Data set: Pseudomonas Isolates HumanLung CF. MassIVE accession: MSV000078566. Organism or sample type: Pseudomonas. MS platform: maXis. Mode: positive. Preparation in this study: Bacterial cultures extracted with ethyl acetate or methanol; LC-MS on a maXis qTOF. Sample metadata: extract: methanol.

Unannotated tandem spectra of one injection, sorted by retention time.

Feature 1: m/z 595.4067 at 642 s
120.0023	39
133.0843	50
136.0060	42
158.9721	35
173.0736	39
216.9414	34
217.1026	39
226.9520	48
252.8839	43
274.1036	48
314.2449	47
333.0740	35
375.0875	39
380.7732	40
390.8596	40
393.3652	35
397.2300	51
458.9517	40
461.9516	39
475.9409	35
493.3066	34
524.8305	39
525.2893	100
527.2981	39
527.9516	50
529.8231	39
547.2755	39
552.4166	35
571.6224	36
575.4534	39
587.3362	35
588.0989	37
593.3524	68
593.4491	37
593.5167	38
593.5275	52

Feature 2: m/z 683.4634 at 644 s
173.0896	64
200.1031	61
241.8996	55
244.9417	81
253.0634	59
257.0958	65
260.1610	65
265.1816	58
265.9630	55
267.1682	57
307.2759	55
316.8178	55
381.7911	85
387.2727	83
402.8729	74
409.2596	70
417.3207	62
502.9113	64
513.2573	57
548.8359	59
581.4828	62
592.3859	77
597.0146	61
598.3279	57
613.3477	80
613.4211	68
616.3368	65
619.5219	57
626.5191	61
643.9493	59
651.3925	59
652.0680	55
663.4457	65
668.4734	90
679.4545	75
679.5087	100

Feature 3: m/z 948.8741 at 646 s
158.9646	6
206.1056	6
226.9544	12
257.0958	7
270.9784	6
308.8824	6
315.0018	6
335.1689	6
362.9302	6
375.9396	7
391.9066	7
406.9543	8
409.2153	6
419.1028	6
431.1343	6
441.2978	100
441.3652	6
441.8126	6
442.2994	26
447.3375	6
467.2092	6
482.3167	6
498.7260	7
508.5534	9
527.4033	10
530.5187	9
605.8990	6
673.8843	6
745.3768	6
748.4890	7
767.5659	7
816.3789	6
818.4267	6
863.8815	6
871.0129	6
945.6152	6

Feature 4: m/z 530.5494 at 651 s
127.8712	56
146.8889	65
158.9633	58
173.0792	63
184.1177	51
185.1152	44
226.9555	100
245.0695	51
246.1265	56
255.9551	49
268.9860	45
284.1420	61
305.1489	64
307.7995	45
363.1600	42
373.1213	46
391.9147	43
414.1809	49
445.3033	44
488.4536	57
507.9436	46
524.6155	42
527.2805	56
528.3818	43
528.7981	56

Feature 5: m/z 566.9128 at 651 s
66.9001	14
91.0637	12
97.8971	16
99.0759	15
133.0844	12
150.1281	14
157.0614	11
158.9621	23
160.9879	11
171.9372	12
174.1934	13
184.8960	14
226.9516	100
288.2044	15
294.9388	32
341.1804	19
362.9250	66
363.9329	18
385.2201	11
430.9175	42
441.2902	16
495.2393	10
497.2477	12
498.8904	17
501.3244	13
522.5595	12
530.5358	10
531.5376	15
551.3560	13
564.3066	11
564.3591	13
564.6848	13
565.2740	13
565.3421	24

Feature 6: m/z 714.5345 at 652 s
95.0906	8
100.0825	7
107.0866	13
111.1131	8
120.9654	7
121.1016	9
122.1082	9
135.1178	12
151.1453	7
155.0631	8
164.0070	24
177.8758	7
219.2038	11
226.9528	32
265.2463	12
274.1434	8
280.2649	7
281.2984	10
311.2630	13
393.1288	10
447.9002	9
459.3087	7
469.9400	7
541.3436	7
574.8716	8
575.5050	100
576.5065	36
577.5188	57
578.5120	14
647.5519	7
651.4385	7
662.2332	7
670.9555	7
711.4322	30
712.4474	21
712.4929	9

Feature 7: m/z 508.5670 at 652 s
94.0651	11
109.1047	9
122.0972	10
180.0877	8
208.9604	10
234.9293	9
246.1077	9
256.2633	31
257.2666	17
271.3209	9
283.3376	9
284.2981	16
288.2347	11
313.0611	10
314.1956	8
340.3555	9
341.3714	8
342.1990	9
367.7411	8
381.2239	10
381.4181	9
386.8227	10
401.1975	10
413.0883	8
435.2215	8
437.2306	12
438.2276	15
441.2023	10
441.2976	100
442.2989	47
459.2242	8
468.8019	9
474.8913	11

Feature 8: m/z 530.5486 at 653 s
45.0561	66
120.9841	57
141.1208	51
147.1180	61
156.9841	58
157.9878	61
174.9320	49
177.1230	76
226.9511	62
240.9228	46
298.9180	55
307.7540	49
311.3069	47
319.1275	58
366.6774	49
441.2984	55
467.1534	53
496.4094	53
521.3802	54
525.6959	49
527.3714	54
527.4230	83
528.2950	53
528.4231	100

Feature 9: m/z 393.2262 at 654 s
149.0233	84
158.9595	74
189.0884	62
210.1209	64
227.9526	62
263.2863	98
306.1504	74
327.2320	93
337.1245	56
390.1833	64
390.3444	57
390.8949	69
391.1152	57
391.1664	79
391.2240	100
391.2585	84

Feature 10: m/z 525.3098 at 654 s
108.1011	50
140.1038	35
158.9588	42
175.0135	38
184.8905	38
189.0227	34
253.0728	40
270.3155	45
283.2570	42
284.2692	38
298.1032	36
309.1830	37
310.3281	38
311.2049	51
318.9177	39
322.1913	36
391.0326	43
393.1995	37
422.3430	33
450.7185	43
519.0792	42
522.3423	36
522.5029	26
522.5930	100
523.1675	38
523.2693	64
523.6046	36

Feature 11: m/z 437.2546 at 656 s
107.9665	42
149.0182	42
177.1095	48
183.1360	55
184.8903	44
204.0738	52
209.1183	52
226.9501	49
252.8732	42
253.1137	59
276.2618	52
300.9643	49
331.1918	44
344.2109	54
357.3532	47
371.1670	53
423.1606	45
435.1289	44
435.2139	85
435.2761	100

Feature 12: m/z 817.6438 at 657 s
108.9466	9
135.0030	9
198.9773	7
206.0540	8
226.9532	29
256.9647	7
266.0367	8
266.0763	7
270.9737	6
288.1498	9
291.1058	9
294.9315	8
314.2121	7
315.2152	7
340.2910	6
412.9907	7
417.8365	6
440.9969	8
441.2393	6
441.2978	8
450.8364	6
475.2809	7
541.9266	8
542.9316	10
577.5295	12
578.5243	10
579.5216	7
593.8534	7
610.9014	7
673.1362	7
748.4873	8
749.4227	8
751.5090	7
813.4473	8
814.7143	12
815.5106	100

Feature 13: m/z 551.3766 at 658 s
122.0958	19
131.1176	10
199.1029	11
219.1270	8
270.3219	10
273.0274	12
287.1444	7
341.3637	8
379.2914	7
397.2377	7
399.2109	8
441.2914	7
453.1927	8
479.7287	7
481.2640	28
481.3119	11
481.9712	9
482.2576	12
483.0157	7
483.2606	7
485.2921	9
487.2445	8
496.4621	7
504.3844	7
505.9361	9
508.5430	100
509.5484	39
510.5576	7
528.2805	9
537.7151	7
539.0400	7
548.4300	8
549.3672	26
549.4415	7
549.4957	8
549.5395	8

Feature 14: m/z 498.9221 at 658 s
149.1349	5
158.9655	16
171.0043	6
175.0132	6
184.8877	6
193.0208	6
202.1486	5
218.2737	6
226.9517	100
227.9521	7
230.9753	5
240.0956	5
243.1636	9
267.8350	5
283.1765	5
292.9623	9
294.9351	14
309.2389	5
316.1451	5
319.1414	6
325.0688	5
334.9865	6
362.9307	16
363.9420	6
373.3860	6
429.1694	5
430.9221	5
441.2873	5
455.3139	13
456.3113	5
485.3535	5
495.5686	6
496.2986	7
497.2408	5
497.2827	5

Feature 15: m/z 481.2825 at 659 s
127.0914	12
127.1497	12
128.0284	12
166.0914	15
177.1147	10
193.8342	16
210.0457	12
217.1169	13
243.0455	10
261.1371	10
314.1704	14
316.0847	10
336.1854	11
342.0328	11
343.9009	10
345.0072	12
381.3320	12
409.2267	13
413.2689	10
415.2538	12
419.2121	14
433.3425	11
437.3527	10
441.1598	11
441.2957	100
442.3052	24
446.7806	13
450.2535	11
464.2330	15
465.3397	14
474.3010	11
478.2777	12
478.3129	11
478.7918	13
479.2796	23
479.4014	12

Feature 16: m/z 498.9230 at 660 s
154.1425	9
156.9838	7
158.9655	27
175.0159	12
187.0881	10
206.9001	7
226.2133	7
226.9519	100
227.9582	18
275.1089	8
294.9372	13
312.9725	8
315.1727	7
317.2424	8
319.1269	8
325.1188	7
334.1347	7
362.4221	9
362.9287	22
392.1030	7
430.9169	13
441.7993	8
442.2971	7
452.3668	8
455.3075	34
456.3096	21
457.3484	9
458.9519	10
463.2830	8
463.7444	7
478.9661	7
482.4208	9
496.2392	7
497.2245	7
497.3285	10
497.3952	8

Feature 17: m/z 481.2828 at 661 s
149.0182	17
150.0279	14
152.8238	15
159.9744	21
199.0937	14
204.1022	15
206.0110	16
222.9218	16
226.9471	14
231.0780	19
238.7624	15
242.9246	15
247.2009	15
247.8171	12
259.1155	15
294.1723	18
311.2116	20
339.1284	16
394.2886	16
403.1279	15
436.3962	16
437.2320	17
441.2928	100
442.3060	42
443.3062	19
462.4300	15
478.2802	9
478.3135	18
478.3871	17
478.7875	17
479.2396	19
479.3762	15

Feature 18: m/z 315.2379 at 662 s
145.1219	67
152.0871	65
156.0731	59
163.0977	56
175.0637	56
179.0400	64
185.1125	65
186.0603	55
188.0749	68
191.1350	77
207.7629	68
243.0491	64
247.0169	71
247.0982	70
274.0907	83
291.1674	73
296.3438	67
297.1491	62
311.0789	56
313.2063	100
313.2441	58

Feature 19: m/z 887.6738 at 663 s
140.1605	6
218.0889	7
226.9518	8
244.9262	7
253.0699	7
265.9608	7
294.9456	7
309.9850	7
344.9946	8
348.0093	8
364.3952	8
374.0020	7
381.3405	8
382.1102	7
396.8893	6
404.9044	8
450.9682	7
455.3139	100
456.3142	20
457.3212	8
490.8619	6
518.2278	6
605.0289	7
608.8669	7
640.8887	7
683.2980	8
732.4676	7
748.4929	8
788.6443	7
815.5171	11
816.4532	7
819.4634	7
883.5660	15
884.4948	7
884.6185	12
884.7250	7

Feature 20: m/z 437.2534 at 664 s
135.0078	59
150.0476	52
171.0149	45
184.8878	38
194.8469	38
200.0637	55
200.7961	40
227.2173	46
243.9369	40
281.1982	38
301.1776	59
304.9854	38
306.7670	62
309.1762	40
332.7692	50
353.3108	45
357.1432	39
370.2023	38
371.1611	42
371.2059	39
372.1572	46
383.7141	36
395.1392	42
412.3365	57
420.4766	43
425.9531	37
433.3184	36
433.3681	48
433.4965	47
434.1969	38
435.2168	100
435.3440	98
435.3875	52
435.7488	50

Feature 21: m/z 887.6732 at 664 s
134.9985	8
177.1706	10
200.0046	9
226.9513	22
265.9603	10
270.0229	9
270.9814	9
294.9453	8
301.2133	8
333.8553	8
336.9196	8
339.0081	9
381.4531	10
393.2076	8
395.6970	7
442.2769	8
455.3152	100
456.2721	8
456.3143	43
457.3172	15
469.2844	9
496.3384	9
563.3427	8
604.8721	10
615.3593	9
681.8787	9
688.8373	8
732.4758	8
734.4670	8
751.1240	10
813.2157	8
816.5182	14
819.5086	9
839.5992	8
870.7664	8
885.6688	9

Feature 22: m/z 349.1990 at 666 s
135.0078	89
142.1223	65
160.1337	72
180.1171	85
218.1711	75
282.8957	63
284.1989	71
284.3163	100
291.0112	72
305.2496	63
310.1706	68
331.3191	78
347.1328	100
347.1517	71
347.1619	71
347.2312	63

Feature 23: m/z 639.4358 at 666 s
115.1122	40
122.0972	45
132.9834	43
134.9986	46
136.1151	53
156.0731	42
165.0102	40
231.1994	54
243.9867	39
256.2353	43
265.9664	65
296.9914	41
311.2925	78
317.0907	39
339.1767	55
401.9391	86
428.7665	42
473.9640	49
485.2708	45
486.2970	46
569.3230	40
570.7383	39
571.2994	39
605.9002	38
627.5407	44
629.4656	42
635.4352	38
636.3694	44
636.6998	41
637.3948	100
637.4637	58
637.5334	39

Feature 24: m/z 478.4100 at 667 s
141.1209	30
141.1682	35
149.0231	37
150.0286	32
157.0865	35
198.9595	33
275.1690	34
289.1782	46
294.1731	32
364.8855	31
371.2485	38
375.3308	33
407.8847	30
433.3280	27
433.7331	32
433.8947	37
441.2995	100
459.2884	60
460.2945	47
475.3058	50

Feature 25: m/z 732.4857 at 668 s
61.9815	31
99.1192	26
124.9395	26
167.9826	64
184.0735	46
198.9564	30
226.9504	48
230.2198	34
253.0567	30
257.0954	27
268.7408	26
270.9731	26
299.1967	38
413.2056	44
414.2084	53
456.2343	28
458.8644	29
473.3006	31
478.2292	47
478.2971	27
479.2361	28
586.8774	28
589.5164	89
591.5256	43
597.8745	28
611.4064	32
625.8709	30
663.4254	42
665.5589	46
688.4968	34
689.3986	56
690.4238	41
728.4646	100
729.4728	30
729.6794	37
730.5374	41

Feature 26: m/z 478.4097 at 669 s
97.0346	75
129.0390	51
135.0019	53
149.0231	67
160.0650	49
165.9991	51
224.2337	57
243.0610	61
271.9696	64
289.1758	44
307.1988	62
322.3302	76
337.1638	62
344.9200	58
389.8409	60
391.1305	49
397.2414	60
399.2504	50
421.2923	57
433.3293	64
434.3371	50
440.9508	74
441.2618	57
441.2963	100
441.9959	65
446.7815	62
475.2935	60
476.2441	50
476.3049	62
476.3696	54
476.8001	65

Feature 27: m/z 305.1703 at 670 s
49.9317	45
135.9548	30
162.1915	28
255.7414	31
258.1844	31
268.1932	37
288.9778	33
303.1052	89
303.1368	100
303.2132	29

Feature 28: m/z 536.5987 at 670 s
107.9686	23
130.0081	31
165.1339	48
199.0291	35
201.2020	29
226.9477	23
244.9164	27
265.9638	100
270.3118	25
284.2925	63
285.3028	25
292.9656	35
301.1714	27
303.1947	25
311.8719	27
334.9864	32
336.9311	29
347.1036	24
362.9186	24
374.0474	27
401.9305	24
451.5252	24
469.9132	29
470.7158	24
478.3045	23
482.2549	25
483.4397	28
507.3017	25
508.5494	27
510.7806	28
526.9230	25
533.3730	52
533.4473	24
533.5515	26
534.8352	24
535.0929	25

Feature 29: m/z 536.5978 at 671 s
129.9887	28
151.9691	21
163.1061	20
182.0096	24
199.0909	21
226.9580	38
265.9578	47
268.2943	23
275.1156	25
281.0711	24
282.2765	22
284.2960	100
284.3327	27
285.3165	20
299.8299	30
301.0576	26
329.3334	25
331.1810	25
337.1237	19
340.3644	24
402.3095	22
404.9190	19
409.1866	22
430.9397	20
433.3137	27
434.7603	19
454.1545	20
463.1450	21
481.2506	25
502.8304	20
504.2993	20
508.5406	32
533.5293	37
533.8648	21
534.2983	19
534.4582	35

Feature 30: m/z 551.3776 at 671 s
107.0732	4
173.0841	5
177.1122	5
215.0843	5
237.0654	5
256.2673	5
257.1338	6
266.0568	4
267.0573	5
270.1836	9
284.2868	6
288.1498	6
288.1971	5
419.4975	4
429.1696	5
452.2570	5
465.2428	6
466.2502	8
471.3290	5
481.2572	11
482.2709	5
486.2655	5
498.4944	5
499.6589	5
508.5444	100
509.5459	36
510.5607	11
514.2895	6
514.4041	6
519.3463	6
519.7725	4
547.3959	5
549.2062	5
549.3412	10
549.5367	5
549.7678	5

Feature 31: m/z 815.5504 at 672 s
135.0031	37
155.1472	44
167.9765	37
189.1623	44
200.1284	42
226.9495	64
249.1413	42
256.9681	36
258.0888	36
268.8488	37
270.9852	44
291.2283	35
294.9341	42
314.2089	35
327.1745	39
393.0102	41
400.2175	43
404.9116	39
414.1118	43
428.2275	36
455.3114	94
456.2841	36
482.9985	36
492.2438	36
523.9500	36
564.0557	42
577.5190	100
593.5292	42
617.7551	45
644.9189	39
648.6379	39
702.8605	43
750.4235	42
813.4426	95
813.5244	73
813.5786	58

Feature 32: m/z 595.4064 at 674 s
44.9427	39
158.9677	47
161.0335	39
164.1387	40
226.9521	86
243.9435	35
255.9331	36
265.9620	40
269.2997	37
303.1402	39
362.9292	37
390.0425	37
427.2317	42
439.1825	39
456.3080	72
456.9265	40
496.2859	38
502.1182	49
507.2359	45
509.2758	42
525.2844	100
526.2914	36
528.3092	44
529.3707	39
529.5675	54
530.5239	50
547.2651	59
549.5501	37
558.8709	39
561.7908	36
592.3619	62
592.4424	78
592.8743	44
593.2703	39
593.3553	93
593.5180	60

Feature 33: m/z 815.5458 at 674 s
127.1165	71
149.1086	42
158.9627	43
226.9481	100
270.9807	51
280.1719	47
292.9732	43
296.9918	42
298.9631	44
302.1710	44
309.1976	42
312.1961	42
314.2242	50
336.9529	57
401.9356	43
406.9398	55
449.1874	46
455.3087	42
456.3335	59
457.3158	48
474.9370	47
530.5248	41
537.5641	47
538.2701	41
577.5189	64
578.8480	43
583.4621	42
610.8967	45
617.9145	43
633.8071	45
651.8963	56
748.4917	71
805.1744	41
808.8596	57
811.5609	63
813.5217	69

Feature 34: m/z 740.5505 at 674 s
127.1524	19
128.9580	21
135.0057	16
163.9552	18
164.0078	100
176.9856	17
200.9552	18
208.1360	20
209.0556	16
216.0606	18
226.9508	38
233.1517	17
247.1485	32
265.2533	16
272.1608	17
294.9394	24
362.9293	27
401.7122	20
410.4767	16
413.1980	17
415.2079	18
430.9106	31
437.2001	17
456.3122	19
469.9322	39
474.9396	18
494.0590	18
551.5201	20
575.4926	29
577.5149	37
597.4678	25
599.5148	20
697.4971	23
706.1412	20
737.4960	26
738.4941	67

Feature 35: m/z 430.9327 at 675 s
59.9898	5
84.9481	6
90.9783	5
107.0713	5
112.9578	6
127.1499	7
136.9054	7
141.0616	5
141.1654	7
149.0196	12
158.9655	11
171.0149	5
208.7993	4
226.9519	100
227.9511	8
228.9510	4
252.8704	4
259.1223	5
283.2672	5
314.9507	4
315.1237	5
328.3019	6
332.9761	5
351.3389	5
362.9244	5
369.1923	4
397.9521	4
415.2526	4
416.2635	9
428.2248	4
428.3400	5
429.1706	6
429.2394	6
429.3166	27

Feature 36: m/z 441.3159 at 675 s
133.8521	54
169.1182	65
173.0765	63
175.0189	63
189.0228	58
201.0470	55
228.9540	65
269.2993	72
304.9715	80
315.1061	73
341.2023	52
343.2008	65
353.2443	61
355.1381	59
360.1990	68
370.9299	61
371.1668	65
376.1673	58
377.9251	58
406.7278	59
438.2413	66
439.2023	41
439.2701	100
439.6698	75

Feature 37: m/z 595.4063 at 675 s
142.0535	45
158.9596	38
162.9375	51
170.0898	38
184.1068	57
197.9810	56
200.9483	44
216.9180	39
221.9725	40
226.9504	56
243.1183	63
284.2928	45
314.3402	43
362.9216	44
391.8948	37
392.3755	51
408.4429	54
425.1896	44
449.2204	40
459.8885	37
483.4885	49
525.2822	100
525.3492	39
527.2845	46
529.3836	45
532.5378	42
547.2679	50
550.2900	43
557.8969	43
563.3751	46
572.5743	39
588.1853	40
593.3257	40
593.3576	47
593.5148	76
593.8978	69

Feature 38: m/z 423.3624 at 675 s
216.9200	100
231.0874	44
240.1606	40
262.2221	40
282.1432	58
283.2571	36
293.1431	42
299.0762	41
321.1387	53
336.9634	41
365.4478	46
405.3807	36
420.1870	40
420.2720	36
421.1886	32
421.2414	48
421.2831	40

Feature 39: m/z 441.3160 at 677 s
170.0924	44
199.0939	37
217.1142	37
218.9180	49
275.1046	39
280.7611	37
308.2671	44
315.1625	40
371.2364	40
373.1555	35
374.2171	43
377.0899	54
399.2562	55
403.3321	47
406.1981	42
406.6995	52
438.2357	98
438.2898	43
438.5064	56
439.2437	100

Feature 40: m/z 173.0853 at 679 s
97.0974	41
108.9114	37
171.0939	100
